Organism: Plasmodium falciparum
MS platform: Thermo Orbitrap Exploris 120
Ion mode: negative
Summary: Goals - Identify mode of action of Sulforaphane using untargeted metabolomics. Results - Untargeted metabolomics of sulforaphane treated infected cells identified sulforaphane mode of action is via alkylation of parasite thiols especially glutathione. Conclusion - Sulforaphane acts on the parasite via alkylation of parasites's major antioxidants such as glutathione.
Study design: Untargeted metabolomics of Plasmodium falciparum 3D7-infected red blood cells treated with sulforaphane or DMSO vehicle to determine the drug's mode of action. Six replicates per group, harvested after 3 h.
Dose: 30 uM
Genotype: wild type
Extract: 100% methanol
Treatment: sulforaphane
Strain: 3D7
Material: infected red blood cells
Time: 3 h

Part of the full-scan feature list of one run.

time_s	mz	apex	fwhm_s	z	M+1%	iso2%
1063	332.860	8.2e4	4	-	-	-
1063	96.960	7.4e4	5	-	-	-
1063	331.150	7.1e4	11	-	-	-
1063	80.917	6.9e4	6	-	-	-
1063	366.047	6.8e4	5	-	-	-
1063	293.165	6.7e4	8	-	-	-
1063	181.014	6.4e4	13	-	-	-
1063	342.134	6.3e4	14	-	-	-
1063	408.901	6.2e4	4	-	-	-
1063	293.186	5.9e4	14	-	-	-
1063	373.152	5.8e4	12	-	-	-
1063	172.000	5.8e4	6	-	-	-
1064	139.007	2.4e5	11	-	-	-
1064	403.249	9.9e4	15	-	-	-
1064	136.991	8.0e4	7	-	-	-
1065	192.911	2.5e5	5	-	-	-
1065	273.883	2.4e5	5	-	-	-
1065	350.860	1.6e5	6	-	-	-
1065	587.359	1.5e5	9	1	43	-
1065	273.891	1.1e5	6	-	-	-
1065	242.176	9.9e4	13	-	-	-
1065	274.880	8.6e4	4	-	-	-
1065	196.903	8.4e4	5	-	-	-
1066	309.171	1.3e5	12	-	-	-
1066	366.035	5.9e4	16	-	-	-
1067	451.150	5.7e5	16	-	-	-
1067	357.141	4.5e5	12	1	17	-
1067	174.947	2.0e5	13	-	-	-
1067	252.924	2.0e5	11	-	-	-
1067	234.914	1.8e5	10	-	-	-
1067	312.891	1.2e5	9	-	-	-
1067	420.226	8.0e4	7	-	-	-
1068	548.312	5.0e5	8	1	16	-
1068	191.020	2.3e5	15	-	-	-
1068	285.134	1.7e5	13	-	-	-
1068	519.344	1.3e5	7	-	-	-
1068	220.147	1.2e5	16	-	-	-
1068	330.902	1.0e5	8	-	-	-
1068	531.335	9.1e4	13	-	-	-
1068	533.311	8.7e4	7	-	-	-
1068	225.150	7.2e4	17	-	-	-
1069	221.155	5.7e5	30	1	20	-
1069	745.513	4.3e5	7	1	52	-
1069	569.265	2.6e5	4	1	29	-
1069	571.367	2.0e5	8	1	35	-
1069	90.010	1.8e5	13	-	-	-
1069	647.242	1.4e5	4	-	-	-
1069	547.317	1.3e5	8	-	-	-
1069	646.395	8.6e4	10	2	87	-
1069	202.984	7.9e4	8	-	-	-
1069	565.274	7.8e4	7	-	-	-
1069	599.399	7.2e4	5	-	-	-
1069	328.155	6.7e4	11	-	-	-
1069	391.153	6.2e4	5	-	-	-
1069	517.319	5.8e4	5	-	-	-
1070	111.000	3.3e5	10	-	-	-
1070	585.383	1.8e5	8	-	-	-
1070	524.327	8.1e4	5	-	-	-
1070	971.681	6.9e4	6	-	-	-
1070	773.514	6.4e4	4	-	-	-
1071	261.137	3.7e5	11	-	-	-
1071	591.344	3.6e5	12	1	28	-
1071	623.333	2.5e5	10	1	30	-
1071	627.284	1.9e5	11	-	-	-
1071	132.868	1.4e5	11	-	-	-
1071	238.892	1.2e5	8	-	-	-
1071	589.327	1.1e5	17	-	-	-
1071	473.311	1.0e5	17	-	-	-
1071	533.812	9.6e4	7	-	-	-
1071	673.482	9.1e4	12	-	-	-
1071	134.865	7.8e4	11	-	-	-
1071	750.494	7.2e4	12	-	-	-
1071	185.082	7.0e4	10	-	-	-
1072	371.157	6.0e5	14	1	21	-
1072	703.432	2.3e5	8	1	53	-
1072	263.135	1.4e5	8	-	-	-
1072	193.080	1.2e5	9	-	-	-
1072	439.140	1.2e5	10	-	-	-
1072	186.073	1.0e5	12	-	-	-
1072	837.509	9.6e4	6	-	-	-
1072	823.493	8.6e4	6	-	-	-
1072	529.127	8.3e4	14	-	-	-
1072	124.040	6.5e4	135	-	-	-
1072	810.529	2.8e5	27	1	57	22
1072	479.180	2.4e5	16	-	-	-
1072	787.532	1.5e5	28	-	-	-
1072	836.544	9.3e4	8	-	-	-
1072	835.534	7.1e4	13	-	-	-
1073	199.090	6.7e5	10	2	23	-
1073	277.145	2.4e5	12	-	-	-
1073	276.932	1.4e5	15	-	-	-
1073	206.155	1.4e5	17	-	-	-
1073	534.256	8.5e4	13	-	-	-
1073	100.040	7.2e4	16	-	-	-
1074	96.970	4.4e5	23	-	-	-
1074	495.323	3.6e5	28	-	-	-
1074	399.188	3.2e5	16	-	-	-
1074	179.989	1.9e5	6	-	-	-
1074	185.155	1.5e5	8	-	-	-
1074	308.057	1.4e5	13	-	-	-
1074	655.320	1.2e5	12	-	-	-
1074	452.152	1.1e5	16	-	-	-
1074	244.985	1.0e5	13	-	-	-
1074	853.451	1.0e5	13	-	-	-
1074	258.921	9.1e4	10	-	-	-
1074	82.030	8.1e4	21	-	-	-
1074	335.902	7.5e4	12	-	-	-
1074	93.034	7.4e4	9	-	-	-
1074	377.142	6.8e4	15	-	-	-
1074	178.569	6.5e4	9	-	-	-
1074	95.025	6.5e4	7	-	-	-
1074	718.530	5.9e4	6	-	-	-
1075	549.306	6.3e5	20	1	36	-
1075	465.165	4.9e5	15	1	21	-
1075	580.284	3.7e5	12	1	26	-
1075	531.255	3.0e5	12	-	-	-
1075	176.936	1.8e5	22	-	-	-
1075	391.297	1.4e5	22	-	-	-
1075	276.197	1.3e5	31	-	-	-
1075	535.290	1.3e5	8	-	-	-
1075	563.312	1.1e5	11	-	-	-
1075	235.170	1.0e5	18	-	-	-
1075	666.339	9.1e4	7	-	-	-
1075	661.422	8.8e4	9	-	-	-
1075	764.508	8.5e4	11	-	-	-
1075	715.471	8.3e4	12	-	-	-
1075	111.020	7.1e4	16	-	-	-
1075	750.544	6.6e4	6	-	-	-
1075	355.187	6.3e4	17	-	-	-
1075	838.560	6.3e4	9	-	-	-
1075	628.286	6.1e4	7	-	-	-
1076	224.166	1.5e5	19	-	-	-
1076	235.134	9.4e4	17	-	-	-
1076	845.562	8.4e4	12	-	-	-
1076	294.982	8.3e4	8	-	-	-
1076	490.874	6.7e4	10	-	-	-
1077	533.253	3.3e5	11	-	-	-
1077	288.156	3.2e5	16	1	17	-
1077	336.898	3.2e5	15	1	24	-
1077	230.986	8.7e4	7	-	-	-
1077	96.020	7.9e4	14	-	-	-
1077	543.142	7.2e4	14	-	-	-
1077	257.176	6.8e4	13	-	-	-
1077	579.289	6.8e4	11	-	-	-
1077	663.426	6.7e4	10	-	-	-
1078	76.970	6.8e5	15	-	-	-
1078	597.301	3.0e5	6	-	-	-
1078	96.977	2.5e5	11	-	-	-
1078	805.537	1.9e5	25	-	-	-
1078	255.242	1.4e5	11	-	-	-
1078	225.168	1.2e5	9	-	-	-
1078	137.024	1.1e5	11	-	-	-
1078	291.210	1.0e5	6	-	-	-
1078	185.118	9.2e4	6	-	-	-
1078	746.402	7.3e4	5	-	-	-
1078	532.259	7.2e4	9	-	-	-
1078	241.181	6.3e4	17	-	-	-
1079	95.980	3.6e5	15	-	-	-
1079	361.260	2.1e5	16	-	-	-
1079	225.154	1.1e5	6	-	-	-
1079	241.192	9.2e4	6	-	-	-
1079	190.135	6.5e4	8	-	-	-
1079	298.190	6.5e4	5	-	-	-
1080	462.246	3.2e5	17	1	25	-
1080	93.020	7.1e4	19	-	-	-
1081	198.954	1.5e5	14	-	-	-
1081	159.066	6.5e4	6	-	-	-
1081	183.103	6.2e4	7	-	-	-
1081	368.227	5.9e4	7	-	-	-
1082	82.727	3.3e5	10	-	-	-
1082	279.191	2.8e5	4	-	-	-
1082	229.208	2.3e5	5	-	-	-
1082	183.013	1.2e5	5	-	-	-
1082	209.155	1.2e5	36	-	-	-
1083	236.125	1.7e5	20	-	-	-
1083	709.371	1.4e5	20	-	-	-
1083	806.540	1.2e5	5	-	-	-
1083	189.132	6.0e5	31	-	-	-
1083	633.176	1.9e5	16	-	-	-
1083	341.281	1.4e5	16	-	-	-
1083	253.144	1.3e5	6	-	-	-
1083	130.087	1.0e5	17	-	-	-
1083	81.281	8.8e4	10	-	-	-
1084	168.030	2.5e5	15	-	-	-
1084	762.513	2.1e5	16	-	-	-
1084	943.652	1.2e5	6	-	-	-
1084	727.505	1.1e5	11	-	-	-
1084	972.712	1.0e5	7	-	-	-
1084	834.530	7.7e4	17	-	-	-
1085	772.571	4.4e5	32	-	-	-
1085	738.513	3.9e5	17	-	-	-
1085	293.207	3.8e5	6	-	-	-
1085	746.545	3.7e5	18	-	-	-
1085	230.155	3.4e5	15	-	-	-
1085	215.838	2.2e5	11	-	-	-
1085	236.129	2.1e5	26	-	-	-
1085	221.082	1.8e5	9	-	-	-
1085	496.326	1.6e5	19	-	-	-
1085	121.041	1.4e5	17	-	-	-
1085	91.040	1.3e5	181	-	-	-
1085	313.239	1.3e5	23	-	-	-
1085	499.204	1.3e5	22	-	-	-
1085	405.265	1.2e5	18	-	-	-
1085	74.025	1.2e5	8	-	-	-
1085	71.014	1.1e5	5	-	-	-
1085	715.507	1.1e5	10	-	-	-
1086	775.474	5.0e5	29	1	46	-
1086	381.203	4.8e5	26	-	-	-
1086	267.109	1.9e5	21	-	-	-
1086	310.178	1.3e5	11	-	-	-
1086	98.949	1.2e5	15	-	-	-
1086	714.478	1.2e5	20	-	-	-
1086	274.181	1.1e5	12	-	-	-
1087	512.345	5.4e5	16	-	-	-
1087	746.537	5.0e5	23	-	-	-
1087	271.228	4.8e5	16	-	-	-
1087	277.192	2.5e5	7	-	-	-
1087	760.561	2.3e5	10	-	-	-
1087	248.080	2.1e5	7	-	-	-
1087	482.329	2.0e5	16	2	69	-
1087	286.177	1.8e5	22	-	-	-
1087	502.288	1.7e5	18	-	-	-
1087	291.164	1.6e5	21	-	-	-
1087	239.067	1.5e5	15	-	-	-
1087	889.589	1.2e5	10	-	-	-
1087	773.547	1.1e5	15	-	-	-
1087	571.387	1.1e5	9	-	-	-
1087	321.220	8.9e4	8	-	-	-
1088	263.129	4.7e5	15	-	-	-
1088	269.249	4.2e5	22	-	-	-
1088	82.279	3.7e5	13	-	-	-
1088	583.407	2.8e5	8	-	-	-
1088	329.288	2.5e5	19	-	-	-
1088	233.155	2.2e5	15	-	-	-
1088	289.185	1.7e5	13	-	-	-
1088	207.139	1.5e5	34	-	-	-
1088	619.394	1.3e5	22	-	-	-
1088	369.251	1.3e5	6	-	-	-
1088	420.226	1.2e5	9	-	-	-
1089	125.900	6.7e5	24	-	-	-
1089	241.217	6.1e5	18	-	-	-
1089	400.253	5.9e5	22	1	17	-
1089	309.174	5.9e5	15	-	-	-
1089	297.243	5.8e5	9	-	-	-
1089	691.458	5.1e5	12	1	40	-
1089	789.548	5.0e5	32	1	25	-
1089	632.173	4.0e5	22	-	-	-
1089	311.169	3.9e5	18	-	-	-
1089	138.020	3.9e5	15	-	-	-
1089	253.217	3.4e5	14	-	-	-
1089	733.523	2.9e5	6	-	-	-
1089	292.192	2.9e5	25	-	-	-
1089	243.197	2.7e5	15	-	-	-
1089	863.566	2.3e5	14	-	-	-
1089	213.161	2.3e5	26	-	-	-
1089	257.035	2.1e5	13	-	-	-
1089	757.517	2.0e5	7	-	-	-
1089	584.399	1.9e5	13	-	-	-
1089	505.348	1.8e5	7	-	-	-
1089	315.254	1.3e5	10	-	-	-
1089	321.174	1.0e5	8	-	-	-
1090	250.145	6.6e5	15	-	-	-
1090	677.443	6.4e5	16	1	44	-
1090	269.212	5.0e5	13	1	22	-
1090	339.185	4.0e5	13	-	-	-
1090	965.666	3.7e5	16	1	53	-
1090	278.184	3.4e5	11	-	-	-
1090	555.376	2.9e5	10	-	-	-
1090	569.392	2.7e5	14	-	-	-
1090	127.897	2.6e5	22	-	-	-
1090	307.195	2.5e5	16	-	-	-
1090	570.383	2.5e5	14	-	-	-
1090	397.227	2.3e5	8	-	-	-
1090	84.285	2.1e5	24	-	-	-
1090	185.106	2.0e5	9	-	-	-
1090	382.206	1.7e5	18	-	-	-
1090	207.150	1.7e5	15	-	-	-
1090	159.085	1.6e5	22	-	-	-
1090	285.244	1.4e5	12	-	-	-
1090	81.281	1.4e5	8	-	-	-
1090	845.562	1.3e5	16	-	-	-
1090	811.534	1.2e5	16	-	-	-
1091	135.945	4.1e5	10	-	-	-
1091	79.957	3.6e5	15	-	-	-
1091	125.899	3.4e5	37	-	-	-
1091	196.984	3.4e5	9	-	-	-
1091	496.307	3.0e5	14	-	-	-
1091	488.272	2.8e5	14	-	-	-
1091	625.418	2.7e5	13	-	-	-
1091	786.529	2.5e5	30	-	-	-
1091	695.508	2.3e5	7	-	-	-
1091	393.292	2.0e5	11	-	-	-
1091	299.202	1.9e5	11	-	-	-
1091	354.204	1.9e5	7	-	-	-
1091	321.211	1.8e5	18	-	-	-
1091	373.275	1.7e5	15	-	-	-
1091	246.150	1.5e5	11	-	-	-
1091	997.736	1.4e5	23	-	-	-
1091	441.253	1.4e5	14	-	-	-
1091	107.746	1.3e5	15	-	-	-
1091	749.490	1.3e5	8	-	-	-
1091	431.280	1.0e5	11	-	-	-
1091	513.831	9.7e4	8	-	-	-
1092	716.524	6.4e5	43	1	56	-
1092	213.186	4.0e5	14	-	-	-
1092	903.665	3.5e5	17	1	69	-
1092	294.199	3.2e5	14	-	-	-
1092	227.208	2.8e5	11	-	-	-
1092	367.216	1.7e5	15	-	-	-
1092	88.040	1.5e5	8	-	-	-
1092	511.350	1.2e5	11	-	-	-
1093	732.521	6.8e5	19	-	-	-
1093	718.488	6.3e5	24	1	29	23
1093	75.390	6.2e5	20	-	-	-
1093	82.727	6.0e5	17	-	-	-
1093	84.173	4.8e5	27	-	-	-
1093	729.563	3.4e5	19	-	-	-
1093	297.153	2.9e5	7	-	-	-
1093	844.558	2.6e5	27	-	-	-
1093	388.286	2.5e5	18	-	-	-
1093	481.332	2.2e5	15	-	-	-
1093	325.184	2.2e5	19	-	-	-
1093	248.973	1.8e5	12	-	-	-
1093	242.221	1.7e5	11	-	-	-
1093	106.189	1.5e5	10	-	-	-
1093	972.710	1.5e5	7	-	-	-
1093	93.021	1.3e5	12	-	-	-
1093	597.423	1.1e5	15	-	-	-
1093	238.128	1.1e5	23	-	-	-
1093	285.182	1.0e5	22	-	-	-
1093	82.839	9.1e4	13	-	-	-
1093	253.145	7.7e4	6	-	-	-
1093	353.200	5.6e5	18	-	-	-
1093	279.233	4.9e5	17	1	22	-
1093	277.175	4.1e5	15	-	-	-
1093	451.308	3.9e5	14	-	-	-
1093	291.190	2.6e5	15	-	-	-
1093	421.226	2.2e5	30	-	-	-
1093	137.941	1.8e5	11	-	-	-
1093	773.573	1.7e5	24	-	-	-
1093	206.870	1.7e5	18	-	-	-
1093	760.514	1.5e5	25	-	-	-
1093	705.474	1.5e5	23	-	-	-
1093	241.156	1.1e5	8	-	-	-
1093	998.740	9.7e4	6	-	-	-
1094	367.224	4.9e5	19	-	-	-
1094	761.511	4.0e5	26	1	42	41
1094	299.259	3.4e5	15	-	-	-
1094	277.177	2.9e5	5	-	-	-
1094	742.540	2.5e5	46	-	-	-
1094	261.138	1.4e5	14	-	-	-
1094	766.540	1.4e5	21	-	-	-
1094	451.830	1.2e5	10	-	-	-
1094	681.509	1.1e5	6	-	-	-
1094	257.212	9.6e4	9	-	-	-
1095	226.158	2.1e5	21	-	-	-
1095	308.215	1.6e5	15	-	-	-
1095	291.192	1.6e5	6	-	-	-
1095	115.933	1.1e5	7	-	-	-
1095	235.134	8.9e4	9	-	-	-
1096	888.585	3.0e5	31	1	42	-
1096	494.335	2.0e5	19	-	-	-
1096	714.508	1.2e5	28	-	-	-
1097	391.297	9.6e4	13	-	-	-
1097	439.329	9.4e4	13	-	-	-
1097	673.482	8.6e4	16	-	-	-
1098	206.864	7.1e4	6	-	-	-
1099	307.761	1.5e5	19	-	-	-
1099	310.733	1.4e5	18	-	-	-
1099	85.029	1.2e5	9	-	-	-
1099	224.878	1.1e5	12	-	-	-
1099	316.727	1.1e5	10	-	-	-
1099	278.184	8.7e4	4	-	-	-
1099	369.251	6.4e4	12	-	-	-
1100	221.800	4.7e5	24	-	-	-
1100	381.734	3.8e5	14	-	-	-
1100	221.862	2.2e5	17	-	-	-
1100	451.308	2.0e5	7	-	-	-
1100	451.346	1.8e5	6	-	-	-
1100	396.694	1.7e5	16	-	-	-
1100	533.389	1.3e5	9	-	-	-
1100	619.394	1.1e5	13	-	-	-
1100	778.576	8.2e4	21	-	-	-
1100	131.935	7.8e4	12	-	-	-
1101	385.731	3.8e5	14	-	-	-
1101	699.479	1.3e5	31	-	-	-
1102	225.796	2.7e5	28	-	-	-
1102	394.696	2.3e5	16	-	-	-
1102	390.700	1.7e5	16	-	-	-
1102	199.090	1.6e5	13	-	-	-
1102	403.662	1.1e5	16	-	-	-
1102	401.664	9.4e4	17	-	-	-
1102	667.423	7.0e4	12	-	-	-
1103	372.734	2.5e5	17	-	-	-
1103	794.555	2.4e5	48	1	48	-
1103	483.629	1.3e5	13	-	-	-
1103	474.664	1.2e5	15	-	-	-
1103	481.631	1.1e5	13	-	-	-
1103	227.794	9.4e4	14	-	-	-
1103	289.796	8.4e4	14	-	-	-
